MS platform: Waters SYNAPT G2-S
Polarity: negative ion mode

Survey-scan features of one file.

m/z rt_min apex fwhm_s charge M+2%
206.899 13.25 2.4e2 35 - -
142.929 13.25 2.4e2 35 - -
738.799 13.25 2.1e2 28 - -
616.754 13.25 2.0e2 59 - -
568.829 13.31 2.4e3 15 - -
720.776 13.31 2.2e3 15 1 44
348.894 13.31 1.9e3 56 - -
804.737 13.31 1.8e3 15 - -
500.842 13.31 1.8e3 20 - -
652.790 13.31 1.7e3 15 1 36
309.173 13.31 1.6e3 20 - -
736.750 13.31 1.1e3 20 - -
379.155 13.31 1.1e3 20 - -
432.855 13.31 1.1e3 43 - -
249.964 13.31 1.0e3 15 - -
321.210 13.31 9.6e2 20 - -
279.162 13.31 9.3e2 24 - -
790.763 13.31 9.3e2 20 - -
626.789 13.31 9.2e2 23 - -
690.827 13.31 8.7e2 12 - -
486.867 13.31 8.4e2 15 - -
129.976 13.31 8.3e2 112 - -
280.907 13.31 7.8e2 48 - -
418.879 13.31 7.7e2 15 - -
680.798 13.31 7.0e2 12 - -
710.749 13.31 6.8e2 51 - -
668.762 13.31 6.8e2 20 - -
621.847 13.31 6.5e2 12 - -
806.740 13.31 6.2e2 15 - -
705.804 13.31 6.0e2 15 - -
628.788 13.31 4.9e2 20 - -
794.710 13.31 4.9e2 51 - -
578.865 13.31 4.3e2 15 - -
125.929 13.31 4.2e2 60 - -
460.866 13.31 4.2e2 20 - -
553.859 13.31 4.0e2 35 - -
796.709 13.31 3.7e2 51 - -
333.923 13.31 3.4e2 28 - -
586.804 13.31 3.4e2 28 - -
392.877 13.31 3.3e2 20 - -
